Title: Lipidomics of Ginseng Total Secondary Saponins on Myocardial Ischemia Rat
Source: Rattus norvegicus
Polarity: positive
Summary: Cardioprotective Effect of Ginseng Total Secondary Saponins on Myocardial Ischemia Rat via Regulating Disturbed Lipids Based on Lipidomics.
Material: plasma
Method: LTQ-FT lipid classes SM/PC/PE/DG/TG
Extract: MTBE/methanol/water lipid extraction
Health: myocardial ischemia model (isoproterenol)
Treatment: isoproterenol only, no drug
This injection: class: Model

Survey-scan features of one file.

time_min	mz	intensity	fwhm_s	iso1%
3.26	701.493	3.9e4	7	37
3.28	679.512	4.1e4	5	34
3.37	814.578	2.2e4	7	44
4.83	412.246	5.1e4	3	-
4.83	701.494	3.0e4	12	-
4.83	815.582	1.1e4	5	-
4.97	679.511	1.6e4	10	50
4.99	412.246	3.8e5	5	18
4.99	434.228	3.3e4	4	18
5.04	701.494	2.7e4	6	42
5.04	814.578	1.9e4	6	51
5.49	590.238	2.8e4	5	37
5.66	426.322	3.3e4	5	26
5.66	701.494	2.3e4	20	-
5.66	679.512	1.5e4	9	-
5.67	814.578	1.4e4	13	48
5.75	702.497	7.7e3	21	-
6.38	594.161	6.7e4	5	30
6.40	701.494	2.7e4	16	45
6.40	577.134	7.8e3	5	-
6.42	814.578	1.2e4	12	48
6.91	479.262	4.7e4	5	22
6.91	457.280	8.9e3	4	-
6.91	474.306	7.9e3	5	-
6.99	468.309	3.6e4	5	25
7.09	542.324	2.0e4	7	29
7.09	494.325	1.1e4	5	-
7.19	518.324	1.2e4	5	22
7.20	478.322	8.6e3	7	-
7.29	701.493	4.9e4	33	-
7.31	494.324	1.7e5	6	26
7.31	814.577	3.3e4	23	37
7.31	516.306	1.4e4	6	-
7.40	702.497	1.8e4	32	-
7.46	568.340	3.1e4	6	29
7.46	546.283	8.9e3	6	-
7.47	520.340	4.4e5	5	26
7.47	542.322	2.9e4	5	31
7.47	680.515	9.6e3	22	28
7.52	544.340	2.7e5	6	27
7.52	482.324	7.1e4	6	23
7.52	566.322	1.6e4	6	-
7.54	679.511	2.6e4	24	-
7.54	792.595	1.3e4	13	-
7.60	568.340	2.4e5	5	28
7.60	590.322	1.6e4	4	-
7.64	542.322	4.5e4	8	-
7.65	520.326	3.8e4	5	35
7.65	520.301	1.3e4	5	-
7.67	1039.673	1.4e5	5	55
7.68	520.340	2.0e6	5	28
7.68	544.340	1.9e6	5	28
7.68	1063.674	1.5e5	5	67
7.68	1087.674	6.0e4	5	84
7.68	545.329	1.1e4	8	-
7.70	566.322	3.7e4	7	-
7.77	502.293	2.9e4	4	-
7.81	508.340	8.0e4	7	25
7.82	485.288	2.2e4	7	-
7.82	502.314	1.7e4	5	-
7.84	838.558	8.4e3	6	-
7.85	496.340	1.5e6	5	24
7.85	991.673	8.4e4	4	60
7.85	518.322	6.4e4	7	23
7.85	497.331	7.1e3	6	-
7.92	570.355	3.7e4	5	29
7.92	814.578	2.2e4	9	49
7.92	680.515	1.4e4	10	-
7.93	701.493	3.2e4	11	36
7.93	454.293	2.2e4	5	-
7.97	679.511	3.5e4	11	-
7.97	792.596	1.7e4	11	-
7.98	485.287	2.5e5	5	24
7.98	502.314	9.0e4	4	-
7.98	467.277	3.9e4	4	-
8.03	496.325	3.6e4	7	-
8.04	980.621	1.1e5	5	53
8.06	496.340	5.7e6	5	24
8.06	991.672	1.9e6	5	49
8.06	992.628	3.1e4	5	-
8.06	495.836	2.6e4	4	-
8.11	518.322	7.2e4	8	-
8.14	949.626	5.0e4	6	-
8.18	454.293	7.5e4	6	17
8.24	793.599	9.5e3	9	-
8.26	1006.637	2.0e4	4	-
8.28	511.303	3.1e5	7	23
8.28	538.350	8.2e4	6	30
8.28	533.285	3.1e4	8	-
8.28	480.308	1.3e4	7	-
8.29	528.330	1.7e5	7	25
8.29	493.293	5.7e4	7	22
8.29	1038.627	4.0e4	6	52
8.29	1021.600	3.9e4	6	53
8.29	426.358	1.5e4	5	-
8.34	522.355	9.4e5	9	28
8.34	1032.652	5.6e4	6	53
8.37	1043.705	3.7e4	6	71
8.38	544.337	4.4e4	8	-
8.38	522.372	8.6e3	8	-
8.42	482.361	1.2e5	5	27
8.42	680.515	1.3e4	27	-
8.46	480.309	1.6e5	5	21
8.46	480.345	3.0e4	5	-
8.46	502.291	1.3e4	6	-
8.48	403.233	7.3e4	6	18
8.48	425.215	3.7e4	9	-
8.48	827.440	2.9e4	8	-
8.48	572.371	9.8e3	4	-
8.48	420.259	9.7e3	6	-
8.48	441.189	9.6e3	5	-
8.53	707.397	2.3e4	4	-
8.53	702.442	2.1e4	4	27
8.58	438.298	9.2e3	6	-
8.59	510.355	1.6e5	6	27
8.59	815.581	1.4e4	31	-
8.59	532.338	1.1e4	5	-
8.64	548.371	4.6e4	6	26
8.66	702.497	1.8e4	23	20
8.66	564.366	1.1e4	11	-
8.71	508.376	7.6e4	5	23
8.71	701.493	4.8e4	30	-
8.78	552.366	4.5e4	6	21
8.80	425.215	8.7e3	6	-
8.83	536.371	8.9e3	6	-
8.85	464.314	8.5e3	6	-
8.89	679.511	3.9e4	20	-
8.89	524.355	1.3e4	6	44
8.90	792.595	2.5e4	8	43
8.90	696.537	7.1e3	6	-
8.92	524.371	1.4e6	6	25
8.92	546.353	7.2e4	7	38
8.92	1047.736	5.4e4	5	61
9.03	814.577	2.9e4	7	-
9.03	482.324	1.9e4	6	-
9.08	546.353	7.8e4	10	34
9.14	1047.736	9.7e5	5	57
9.16	524.371	5.0e6	7	25
9.22	1089.747	1.6e5	5	55
9.23	567.369	5.0e4	12	-
9.26	566.381	8.5e6	12	26
9.26	1131.759	1.2e6	4	57
9.29	566.338	3.7e4	11	-
9.29	566.455	3.0e4	6	-
9.31	569.390	2.8e4	11	-
9.31	567.400	2.3e4	9	-
9.31	566.432	2.3e4	11	-
9.31	566.281	2.1e4	6	-
9.32	566.306	1.4e4	6	-
9.35	550.387	6.2e4	3	-
9.35	566.395	4.4e4	11	-
9.35	566.438	1.7e4	5	-
9.35	566.454	1.5e4	6	-
9.37	588.364	9.9e4	8	37
9.37	566.272	9.7e3	8	-
9.49	510.392	2.1e4	5	-
9.62	560.368	7.3e3	4	-
9.64	538.387	5.7e4	6	31
9.64	930.579	1.5e4	5	48
9.64	466.329	1.0e4	4	-
9.67	425.215	8.2e3	7	-
9.70	580.397	1.1e5	6	28
9.73	602.379	4.7e4	7	31
9.78	588.364	1.3e5	8	30
9.80	701.493	1.6e5	8	39
9.80	814.577	1.2e5	7	47
9.80	717.467	1.8e4	10	-
9.80	927.662	1.7e4	7	-
9.80	546.353	1.1e4	5	-
9.80	604.338	1.1e4	7	-
9.83	830.552	1.3e4	8	-
10.03	705.342	2.3e4	5	37
10.04	654.332	2.6e4	5	36
10.04	439.133	1.9e4	4	-
10.06	552.403	3.7e4	6	35
10.06	425.215	1.1e4	16	-
10.11	594.413	3.4e4	5	28
10.13	876.662	7.8e3	5	-
10.18	832.635	9.6e3	5	-
10.18	403.233	8.9e3	6	-
10.18	566.428	8.8e3	5	-
10.20	696.538	8.1e3	26	-
10.23	566.382	1.6e5	7	32
10.23	588.364	7.1e4	7	35
10.23	524.371	6.2e4	5	25
10.23	578.418	3.0e4	5	26
10.24	496.340	2.3e4	5	-
10.24	744.584	7.1e3	7	-
10.34	809.622	8.6e3	21	-
10.36	792.596	3.2e4	16	48
10.37	538.423	1.5e4	6	-
10.40	701.493	1.4e5	7	37
10.40	814.577	8.9e4	7	44
10.40	588.363	7.1e4	8	31
10.40	524.371	1.6e4	7	-
10.40	927.662	1.5e4	3	-
10.40	717.466	1.3e4	7	-
10.40	588.409	1.2e4	6	-
10.52	733.453	8.2e3	4	-
10.60	717.457	4.4e4	5	40
